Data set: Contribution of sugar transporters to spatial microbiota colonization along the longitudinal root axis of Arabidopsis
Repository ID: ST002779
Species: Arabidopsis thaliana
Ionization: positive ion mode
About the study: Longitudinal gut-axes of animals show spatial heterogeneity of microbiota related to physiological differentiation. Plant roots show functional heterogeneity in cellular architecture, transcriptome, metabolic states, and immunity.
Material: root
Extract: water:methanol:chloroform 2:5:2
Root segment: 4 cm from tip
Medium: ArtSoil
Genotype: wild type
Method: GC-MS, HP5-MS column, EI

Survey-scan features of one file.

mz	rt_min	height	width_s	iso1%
189.073	20.46	1.2e4	2	21
305.136	20.46	7.6e3	2	-
157.066	20.46	5.6e3	2	-
291.125	20.46	5.2e3	1	-
327.027	20.46	3.6e3	2	-
241.103	20.46	3.0e3	2	-
331.152	20.46	2.9e4	2	33
129.069	20.46	1.9e4	2	-
319.152	20.46	1.7e4	2	34
129.035	20.46	1.6e4	2	-
103.055	20.46	1.4e4	2	12
205.100	20.46	1.3e4	2	-
133.012	20.46	8.4e3	2	-
117.035	20.46	8.0e3	2	14
155.081	20.46	7.6e3	1	-
131.034	20.46	6.8e3	53	14
229.104	20.46	6.5e3	2	-
245.108	20.46	6.3e3	2	26
221.082	20.46	5.9e3	2	-
133.043	20.46	5.5e3	2	17
435.180	20.46	5.1e3	2	44
143.051	20.46	4.6e3	2	18
206.097	20.46	4.4e3	2	-
345.132	20.46	4.0e3	2	-
365.160	20.46	3.8e3	2	-
230.109	20.46	3.8e3	2	-
203.089	20.46	3.7e3	2	-
451.206	20.46	3.6e3	2	-
227.123	20.46	3.5e3	1	-
463.210	20.46	3.5e3	2	45
279.122	20.46	3.5e3	2	-
231.093	20.46	3.3e3	1	-
81.033	20.46	3.3e3	2	-
69.030	20.46	3.2e3	2	-
259.112	20.46	3.2e3	2	-
290.148	20.46	3.0e3	2	-
233.098	20.46	3.0e3	2	-
257.096	20.47	3.6e3	2	19
327.019	20.51	3.7e3	8	-
327.017	20.52	3.7e3	2	-
133.013	20.55	5.0e3	12	-
451.207	20.55	3.1e3	2	44
245.100	20.55	3.0e3	1	26
217.100	20.55	2.6e4	2	26
169.065	20.55	8.3e3	2	-
494.216	20.55	8.3e3	2	41
271.113	20.55	5.2e3	2	-
333.136	20.55	3.9e3	2	35
133.044	20.56	3.1e3	6	-
327.020	20.56	4.0e3	3	-
69.069	20.60	3.3e3	2	-
440.397	20.60	3.3e3	2	38
361.162	20.60	1.8e4	2	33
117.035	20.60	1.6e4	2	10
129.035	20.60	8.5e3	2	-
425.374	20.60	6.7e3	2	-
217.095	20.61	1.7e4	2	24
305.136	20.61	3.3e3	3	-
319.152	20.62	8.6e3	3	28
433.199	20.62	4.3e3	3	39
133.047	20.62	3.4e3	3	-
327.025	20.62	5.0e3	5	35
503.099	20.63	3.0e4	2	46
341.013	20.63	2.8e4	2	31
149.052	20.63	1.1e4	18	-
266.999	20.63	1.1e4	2	25
326.964	20.63	8.3e3	2	31
265.018	20.63	5.3e3	2	-
370.118	20.63	3.4e3	2	-
295.098	20.63	1.5e4	2	32
415.031	20.63	9.5e3	2	44
400.981	20.63	8.5e3	2	40
369.115	20.63	7.9e3	2	-
324.983	20.63	6.2e3	2	33
399.002	20.63	3.9e3	2	-
218.097	20.63	3.8e3	2	-
279.068	20.63	3.5e3	2	-
190.998	20.64	5.0e3	47	-
205.098	20.73	3.2e3	2	-
204.096	20.73	1.3e4	2	-
361.162	20.73	1.1e4	2	33
218.097	20.73	3.8e3	5	-
217.091	20.74	1.3e4	2	-
133.012	20.74	4.5e3	3	18
218.097	20.84	3.6e3	3	-
133.013	20.89	4.8e3	4	-
361.163	20.89	1.1e4	2	35
312.116	20.89	4.6e3	1	32
169.065	20.89	3.8e3	2	-
217.086	20.90	1.4e4	11	-
218.094	20.90	3.5e3	5	-
133.016	20.91	4.7e3	4	-
133.012	20.96	5.7e3	1	-
331.058	20.96	3.0e3	33	-
218.103	20.96	8.8e3	2	-
169.065	20.96	8.0e3	2	18
271.113	20.96	5.9e3	2	-
129.069	20.96	5.9e3	3	-
450.203	20.96	5.3e3	2	47
319.151	20.96	4.3e3	2	32
332.157	20.96	3.2e3	2	-
331.148	20.96	3.0e3	2	-
133.016	20.97	5.8e3	8	-
243.118	20.97	5.2e3	2	-
129.035	20.97	4.1e3	3	-
219.099	20.97	3.5e3	2	-
189.072	20.97	3.1e3	3	22
327.020	20.97	4.9e3	6	-
133.045	20.97	3.1e3	3	-
117.034	20.97	3.0e3	9	-
205.096	20.98	3.2e3	4	-
267.003	20.99	3.5e3	13	-
221.080	21.00	8.3e3	2	25
327.018	21.00	5.2e3	4	-
369.115	21.00	3.1e3	2	-
169.065	21.07	8.6e3	2	19
271.113	21.07	7.5e3	2	-
129.069	21.07	5.8e3	3	-
332.158	21.07	5.0e3	2	-
319.151	21.07	3.8e3	2	33
331.147	21.07	3.3e3	2	-
243.117	21.07	5.9e3	2	-
129.035	21.07	4.6e3	3	-
117.034	21.07	3.2e3	5	-
218.095	21.11	3.7e3	4	-
327.019	21.16	5.9e3	7	-
267.004	21.18	3.8e3	9	-
218.100	21.19	3.6e3	2	-
327.024	21.20	5.7e3	2	35
192.993	21.24	3.0e3	11	-
217.090	21.25	1.6e4	3	24
192.989	21.25	3.1e3	1	-
239.088	21.29	1.7e4	2	16
133.016	21.29	7.1e3	7	-
179.067	21.29	6.1e3	1	17
331.147	21.29	3.7e3	2	-
137.056	21.29	3.1e3	2	-
217.097	21.29	2.6e4	1	-
218.102	21.29	7.9e3	2	-
189.073	21.29	5.1e3	2	23
319.151	21.29	3.8e3	2	36
119.046	21.29	3.7e3	2	-
129.070	21.30	5.8e3	3	-
129.035	21.30	4.1e3	6	-
133.012	21.30	6.1e3	4	-
327.020	21.32	6.3e3	7	-
129.062	21.35	3.1e3	1	-
415.031	21.36	6.9e3	3	42
369.114	21.36	6.7e3	2	31
400.981	21.36	6.3e3	2	33
265.015	21.36	5.4e3	35	-
503.098	21.36	1.8e4	2	49
295.098	21.36	1.0e4	2	-
267.000	21.36	8.8e3	3	-
326.964	21.36	6.8e3	1	-
327.023	21.36	6.6e3	1	-
296.097	21.36	3.2e3	2	-
192.996	21.36	3.1e3	1	-
343.018	21.36	5.5e3	4	-
129.061	21.38	3.0e3	1	-
343.026	21.42	3.0e3	3	-
218.098	21.47	4.7e3	2	-
239.086	21.50	1.7e4	2	18
357.128	21.50	1.2e4	2	25
137.057	21.50	1.1e4	2	-
91.053	21.50	7.7e3	2	14
103.054	21.50	7.2e3	2	16
105.032	21.50	6.7e3	2	14
159.047	21.50	4.4e3	1	18
331.147	21.50	4.3e3	2	-
192.992	21.50	3.5e3	10	-
220.093	21.50	3.4e3	1	-
233.097	21.50	3.3e3	3	-
218.105	21.51	1.6e4	2	-
129.069	21.51	1.5e4	2	-
189.073	21.51	1.3e4	2	20
129.034	21.51	9.5e3	3	-
133.014	21.51	9.1e3	9	-
361.160	21.51	8.0e3	2	38
319.150	21.51	7.9e3	2	35
117.035	21.51	6.9e3	2	13
169.066	21.51	6.7e3	2	-
219.101	21.51	6.6e3	2	-
133.044	21.51	6.4e3	2	-
139.072	21.51	6.3e3	2	-
243.111	21.51	5.5e3	2	26
89.040	21.51	3.7e3	2	-
271.109	21.51	3.7e3	2	-
203.087	21.51	3.4e3	2	-
305.136	21.51	9.1e3	2	-
143.052	21.51	4.7e3	2	16
157.065	21.51	4.2e3	2	-
191.088	21.51	2.6e4	2	18
433.199	21.51	1.1e4	2	40
318.142	21.51	6.0e3	2	-
289.122	21.51	5.3e3	2	29
230.109	21.51	3.9e3	2	-
306.138	21.51	3.5e3	2	-
593.251	21.52	6.0e3	2	-
343.150	21.52	3.2e3	2	-
683.300	21.52	3.2e3	2	59
569.253	21.52	3.1e3	2	-
327.019	21.52	7.3e3	9	-
267.005	21.53	4.2e3	2	-
77.031	21.56	5.3e3	2	-
218.096	21.56	3.8e3	2	-
192.993	21.62	3.5e3	5	-
343.026	21.64	3.1e3	9	-
133.011	21.66	6.1e3	3	-
192.995	21.67	3.1e3	2	-
218.092	21.69	4.0e3	9	-
191.087	21.69	3.4e3	5	-
361.160	21.69	3.1e3	4	-
343.021	21.70	3.5e3	1	-
192.991	21.72	3.7e3	4	-
295.096	21.73	4.1e3	2	29
369.115	21.73	3.2e3	2	-
267.002	21.74	5.4e3	13	-
225.039	21.75	3.0e3	24	-
343.025	21.79	3.7e3	12	-
267.000	21.83	5.1e3	3	-
299.064	21.83	3.2e3	28	-
169.065	21.84	2.4e4	2	15
309.127	21.84	9.9e3	1	25
232.090	21.84	6.5e3	2	-
293.131	21.84	6.3e3	2	-
133.044	21.84	6.3e3	2	-
245.105	21.84	4.5e3	2	-
147.170	21.84	4.3e3	3	-
231.089	21.84	3.4e3	2	-
450.201	21.84	2.5e4	2	42
243.118	21.84	2.2e4	2	26
271.112	21.84	1.9e4	2	25
129.035	21.84	1.1e4	2	-
331.148	21.84	7.4e3	2	37
117.035	21.84	7.3e3	2	-
234.101	21.84	4.9e3	2	-
235.108	21.84	4.5e3	2	-
236.117	21.84	4.4e3	2	-
229.103	21.84	4.2e3	2	-
294.112	21.84	3.8e3	1	-
192.085	21.84	3.7e3	1	-
203.086	21.84	3.6e3	2	-
157.066	21.84	3.4e3	5	-
333.161	21.84	3.4e3	2	32
81.032	21.84	3.0e3	2	-
89.039	21.84	3.0e3	2	-
227.174	21.85	6.9e3	2	-
407.270	21.85	4.4e3	2	-
192.992	21.87	4.1e3	9	-
255.012	21.87	3.4e3	3	20
129.070	21.88	1.7e4	2	-
133.013	21.88	1.1e4	13	-
221.081	21.88	1.0e4	3	25
143.050	21.88	5.0e3	3	18
291.121	21.88	4.4e3	2	-
207.155	21.88	3.7e3	44	-
232.100	21.88	3.4e3	2	-
433.200	21.88	2.5e4	2	38
230.111	21.88	1.7e4	2	-
305.136	21.88	1.7e4	2	-
318.143	21.88	1.1e4	2	-
189.073	21.88	1.1e4	2	-
103.055	21.88	9.8e3	2	-
319.149	21.88	9.8e3	2	-
327.018	21.88	8.6e3	13	-
265.105	21.88	8.4e3	2	-
523.248	21.88	8.1e3	2	53
133.043	21.88	7.2e3	2	16
293.135	21.88	6.3e3	2	30
306.139	21.88	6.1e3	2	-
539.242	21.88	5.3e3	2	54
231.108	21.88	4.9e3	2	-
190.077	21.88	4.1e3	2	-
320.151	21.88	3.6e3	2	-
328.027	21.88	3.2e3	3	-
343.150	21.89	5.5e3	2	-
593.251	21.89	4.3e3	2	54
345.140	21.89	3.4e3	1	-
332.155	21.89	3.2e3	2	-
331.145	21.89	3.5e3	3	-
320.147	21.89	3.2e3	3	-
328.023	21.90	3.1e3	1	-
218.088	21.95	3.6e3	1	-
267.002	21.97	5.9e3	9	-
343.025	21.98	4.0e3	9	-
328.022	21.98	3.0e3	4	-
403.034	22.02	3.0e3	39	-
192.991	22.02	4.4e3	3	-
354.161	22.04	8.1e3	2	-
415.029	22.04	6.8e3	7	39
329.025	22.04	3.3e3	23	-
221.080	22.04	2.6e4	3	25
503.097	22.04	1.3e4	2	50
267.001	22.04	8.6e3	22	-
295.097	22.04	7.3e3	3	-
400.982	22.05	4.2e3	3	-
346.080	22.05	3.3e3	9	-
329.019	22.05	3.0e3	2	-
343.020	22.05	5.7e3	4	-
369.115	22.05	4.7e3	2	40
225.039	22.05	3.6e3	20	-
299.064	22.05	3.4e3	17	-
328.027	22.06	3.5e3	3	-
343.025	22.07	4.7e3	21	-
149.050	22.07	2.1e4	3	-
327.015	22.07	1.0e4	2	33
131.035	22.07	9.3e3	5	-
143.050	22.07	9.0e3	2	13
232.090	22.07	4.8e3	4	-
233.084	22.07	3.2e3	1	-
183.048	22.07	3.1e3	1	-
150.049	22.07	3.1e3	4	-
103.016	22.07	3.0e3	3	-
331.149	22.07	2.7e4	2	35
129.035	22.07	2.5e4	2	-
204.095	22.07	2.4e4	3	-
103.055	22.07	2.0e4	2	11
117.034	22.07	1.9e4	2	11
133.011	22.07	1.8e4	5	15
189.066	22.07	1.7e4	1	19
205.100	22.07	1.5e4	2	-
157.065	22.07	1.4e4	2	17
229.103	22.07	1.3e4	2	-
155.081	22.07	1.1e4	2	-
245.107	22.07	1.1e4	2	23
133.043	22.07	1.1e4	2	15
231.088	22.07	1.1e4	2	-
305.135	22.07	9.1e3	2	-
450.202	22.07	8.1e3	3	-
203.087	22.07	6.9e3	2	-
230.107	22.07	6.4e3	2	-
89.040	22.07	6.3e3	2	11
227.122	22.07	5.4e3	2	-
69.030	22.07	5.2e3	2	-
241.102	22.07	5.1e3	2	-
365.159	22.07	4.8e3	2	-
451.204	22.07	4.8e3	2	-
249.072	22.07	4.3e3	2	26
206.098	22.07	4.3e3	2	-
130.063	22.07	4.2e3	3	-
345.123	22.07	4.0e3	2	-
291.119	22.07	4.0e3	2	-
163.082	22.07	3.6e3	2	-
215.087	22.07	3.4e3	2	-
153.069	22.07	3.1e3	2	-
257.097	22.08	4.7e3	2	30
192.995	22.08	4.7e3	4	-
81.032	22.08	4.4e3	2	-
118.996	22.08	4.4e3	16	-
101.038	22.08	3.8e3	2	-
345.127	22.08	3.7e3	2	-
259.109	22.08	3.7e3	3	-
306.138	22.08	3.4e3	2	-
113.039	22.08	3.0e3	3	-
96.080	22.12	3.1e3	2	-
328.018	22.16	3.1e3	2	-
129.069	22.20	9.6e3	2	-
467.454	22.20	8.4e3	2	40
218.104	22.21	1.1e4	2	-
203.086	22.21	4.0e3	2	-
219.104	22.21	3.2e3	1	-
328.022	22.22	3.6e3	5	-
207.154	22.24	3.4e3	5	-
329.021	22.28	3.2e3	2	-
218.092	22.29	3.5e3	10	-
328.025	22.29	3.4e3	1	-
118.996	22.30	3.4e3	12	-
192.991	22.31	4.9e3	7	-
248.983	22.34	5.3e3	86	-
346.079	22.36	3.6e3	34	-
192.992	22.41	4.8e3	7	-
328.022	22.43	3.6e3	5	-
295.096	22.45	3.3e3	2	-
207.154	22.49	3.5e3	4	-
361.158	22.52	5.2e3	2	36
328.019	22.52	3.8e3	4	-
228.101	22.52	5.8e3	2	-
129.061	22.52	5.6e3	3	-
119.082	22.54	3.4e3	2	-
133.054	22.55	5.3e3	2	-
328.024	22.55	3.6e3	2	-
218.091	22.55	3.2e3	2	-
192.990	22.56	5.1e3	13	-
327.019	22.61	1.1e4	36	31
131.033	22.62	5.8e3	27	-
133.014	22.62	8.4e3	29	-
264.075	22.62	7.2e3	2	-
117.033	22.62	4.0e3	1	-
197.073	22.62	3.7e3	66	-
265.072	22.62	3.0e3	2	-
169.064	22.62	7.9e3	3	-
218.093	22.62	7.5e3	2	-
191.086	22.62	7.3e3	4	-
329.025	22.62	3.6e3	31	-
361.159	22.63	2.7e4	2	31
218.096	22.63	8.3e3	3	-
129.059	22.63	7.5e3	3	-
271.110	22.63	6.7e3	2	22
450.198	22.63	4.4e3	3	41
